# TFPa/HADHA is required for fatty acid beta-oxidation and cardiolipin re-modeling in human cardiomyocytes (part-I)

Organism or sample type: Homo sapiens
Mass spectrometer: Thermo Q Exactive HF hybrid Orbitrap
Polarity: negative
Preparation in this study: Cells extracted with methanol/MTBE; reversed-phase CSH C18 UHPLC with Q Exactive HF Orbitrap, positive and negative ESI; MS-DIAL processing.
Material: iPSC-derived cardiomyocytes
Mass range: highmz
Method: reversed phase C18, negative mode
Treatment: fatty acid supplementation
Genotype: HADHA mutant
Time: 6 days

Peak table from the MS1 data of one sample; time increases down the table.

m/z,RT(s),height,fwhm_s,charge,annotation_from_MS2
1570.1002,292,3.2e5,8,1,
1645.1263,292,2.5e5,3,-,
1634.1375,293,2.4e5,3,1,
1646.1333,293,3.9e5,3,1,
1584.1209,293,3.7e5,3,1,
1478.0587,293,3.4e5,3,1,
1598.1354,294,1.0e6,4,1,
1554.0896,294,3.4e5,2,1,
1671.1419,294,2.4e5,2,1,
1660.1530,294,2.0e5,2,1,
1674.1674,294,5.4e5,2,1,
1534.1034,294,2.4e5,2,1,
1504.0744,295,3.8e5,3,1,
1551.1219,295,1.5e5,4,1,
1624.1519,295,1.7e6,3,1,
1610.1368,295,5.8e5,3,1,
1560.1216,296,8.5e5,4,1,
1574.1372,296,2.9e6,4,1,
1596.1180,296,6.7e5,5,1,
1546.1059,297,3.2e6,3,1,
1496.0699,297,8.3e5,3,1,
1507.0947,298,1.3e6,3,1,
1254.7762,298,4.4e5,4,-,
1568.0872,298,2.6e5,3,1,
1314.7971,298,2.0e5,4,1,
1500.0753,298,1.1e7,3,1,
1539.0844,298,2.7e6,4,1,
1578.0936,298,9.2e5,4,1,
1253.7728,298,6.1e5,4,-,
1528.0594,298,4.2e5,3,1,
1489.0480,298,4.2e5,3,1,
1313.7946,298,2.7e5,4,-,
1255.7785,298,1.9e5,4,1,
1424.0226,298,1.8e5,4,1,
1586.1385,299,1.9e5,3,1,
1600.1578,299,4.4e5,4,1,
1572.1204,300,2.2e6,3,1,
1533.1113,300,1.1e6,2,1,
1522.0858,300,6.4e5,6,1,
1526.0912,300,5.0e5,2,1,
1626.1680,300,7.8e5,3,1,
1594.1041,300,2.3e5,4,1,
1612.1530,300,3.4e5,3,1,
1515.0636,301,5.9e5,3,1,
1548.1013,301,2.3e6,3,1,
1258.0301,301,2.2e5,2,1,
1554.0744,302,1.1e6,4,1,
1279.8265,302,3.1e5,4,1,
1530.0547,302,1.8e6,3,1,
1576.0529,302,1.5e5,3,1,
1556.0791,303,6.5e5,4,1,
1480.0422,303,2.9e5,3,-,
1552.0286,303,1.7e5,3,1,
1512.0429,303,4.2e5,2,1,
1481.0432,303,2.8e5,3,1,
1504.0672,304,2.2e5,3,1,
1481.0779,305,1.5e5,2,-,
1576.1302,305,2.0e5,4,1,
1586.1421,305,1.5e5,4,1,
1594.1286,306,2.5e5,4,1,
1601.1583,306,2.4e5,4,1,
1608.1588,306,4.8e5,3,1,
1613.1598,306,2.8e5,3,-,
1626.1691,307,6.1e5,3,1,
1612.1558,307,2.9e5,4,-,
1538.0804,307,1.8e5,5,1,
1506.0899,307,3.6e5,2,1,
1499.0895,307,2.1e5,4,-,
1524.1011,307,1.1e6,2,1,
1556.1066,307,7.3e5,3,1,
1634.1752,307,2.9e5,3,1,
1515.0627,307,2.6e5,3,1,
1622.1510,307,1.7e5,6,1,
1514.0588,308,2.7e5,3,-,
1482.0555,308,2.7e5,3,1,
1581.1275,308,2.3e5,5,1,
1564.1077,308,1.8e5,3,1,
1620.1492,308,1.5e5,4,1,
1551.1192,309,2.1e5,3,1,
1599.1416,310,2.7e5,6,-,
1583.1381,310,1.5e5,11,1,
1652.1891,310,1.5e5,3,1,
1638.1817,310,1.4e5,4,1,
1610.1739,311,1.8e5,3,1,
1636.1837,311,1.8e5,6,1,
1490.0982,312,1.1e6,2,1,
1488.0417,312,3.0e5,3,1,
1515.0797,312,1.9e5,5,-,
1468.0136,313,6.4e5,3,1,
1639.1116,313,1.6e5,3,1,
1446.0336,313,1.8e7,3,1,
1261.8152,313,2.9e6,4,1,
1516.1105,313,9.2e5,3,1,
1512.0634,313,4.9e5,3,1,
1464.0418,313,4.4e5,2,1,
1468.1165,313,2.6e5,2,1,
1397.0073,313,2.3e5,4,1,
1369.0519,313,1.8e5,3,1,
1985.3307,313,1.6e5,2,1,
1496.0583,313,1.6e5,3,1,
1453.1119,314,4.7e6,3,1,
1237.8052,314,3.1e5,4,-,
1235.7995,315,9.8e5,4,1,
1472.0489,316,1.4e7,3,1,
1520.2186,316,5.9e5,3,1,
1564.0946,316,4.4e5,3,1,
1506.0889,316,8.9e5,6,1,
1542.1258,316,3.4e5,3,1,
1490.0599,316,3.2e5,3,1,
1424.0256,316,1.6e5,5,-,
1479.1275,317,4.9e6,3,1,
1573.1893,317,6.3e5,3,1,
1571.1749,317,4.0e5,3,1,
1271.0408,317,2.1e5,3,1,
1624.1501,317,2.1e5,3,1,
1599.2105,317,1.8e5,3,1,
1532.1047,317,2.3e6,3,1,
1590.1093,317,1.0e6,3,1,
1558.1196,317,8.6e5,3,1,
1538.0772,317,2.5e5,7,1,
1498.0641,318,1.6e7,3,1,
1516.0731,318,5.9e5,3,1,
1523.1802,318,3.0e5,2,1,
1520.0402,318,2.5e5,3,1,
1456.0746,318,2.4e5,4,1,
1562.1365,318,2.1e5,4,1,
1423.0240,318,1.9e5,4,-,
1482.0910,318,5.9e6,3,1,
1524.0787,318,1.3e6,3,1,
1576.1481,318,7.4e5,3,1,
1574.1344,318,5.0e5,3,-,
1348.0770,318,4.1e5,3,1,
1529.1463,320,5.1e5,3,1,
1575.1379,320,4.2e5,4,-,
1449.0525,320,3.7e5,3,-,
1526.1409,320,3.2e6,3,1,
1512.1218,320,1.1e6,2,1,
1602.1667,320,5.1e5,3,1,
1432.0756,320,3.4e5,3,1,
1588.1563,320,1.6e5,3,1,
1508.1057,321,1.1e6,4,1,
1538.1383,321,7.9e5,2,1,
1552.1536,322,2.4e6,2,1,
1458.0901,322,3.8e5,3,1,
1628.1832,322,3.3e5,3,1,
1600.1494,322,1.8e5,4,1,
1271.0406,322,1.6e5,4,1,
1460.0950,323,1.7e5,3,-,
1510.1131,323,6.0e5,8,-,
1660.1722,323,2.1e5,5,1,
1548.1201,323,1.5e5,7,1,
1566.1596,323,1.3e6,4,-,
1578.1677,324,2.2e7,3,1,
1564.1531,324,2.8e6,4,1,
1567.1628,324,4.9e5,4,-,
1500.1006,325,6.2e5,3,1,
1550.1164,325,3.4e5,3,1,
1496.1057,326,1.9e5,3,1,
1628.1827,327,1.5e6,3,1,
1604.1837,327,3.6e6,2,1,
1526.1157,327,8.6e5,5,1,
1590.1686,327,7.9e5,2,1,
1614.1678,327,3.4e5,2,1,
1278.0355,327,2.1e5,2,1,
1286.0403,328,1.5e6,2,1,
1654.1996,328,1.2e6,3,1,
1534.1198,328,5.1e5,4,1,
1274.0404,328,4.1e5,2,1,
1576.1331,328,3.0e5,4,1,
1304.0509,328,3.3e6,3,1,
1630.1982,328,3.0e6,4,1,
1552.1314,328,1.4e6,4,-,
1330.0654,328,5.7e5,3,1,
1618.1909,328,4.7e5,4,-,
1640.1848,328,3.8e5,3,1,
1680.2132,328,2.5e5,4,1,
1228.0197,328,2.3e5,3,1,
1616.1841,330,8.7e5,4,1,
1262.0402,330,7.9e5,3,1,
1619.1946,330,1.7e5,4,1,
1602.1631,330,2.1e5,6,1,
1254.0355,330,1.9e6,3,1,
1511.1240,330,4.4e5,4,-,
1502.1167,332,2.1e6,4,1,
1434.0547,332,1.0e6,2,1,C78H151N2O16P2-
1476.1014,332,8.3e5,2,1,
1444.1295,332,3.8e5,2,1,
1442.0592,332,3.0e5,2,1,
1512.1283,332,2.2e5,4,1,
1584.1199,332,1.8e5,6,1,
1522.1207,333,1.7e5,3,1,
1454.0557,333,1.7e5,2,1,
1484.0695,334,1.7e6,3,1,
1494.1309,334,2.4e5,2,1,
1552.1313,334,2.2e6,4,1,
1505.0720,334,2.1e5,2,1,
1504.0790,335,1.8e5,2,-,
1534.0851,335,8.1e6,3,1,
1528.1292,335,7.4e5,7,1,
1579.1507,335,5.4e5,4,-,
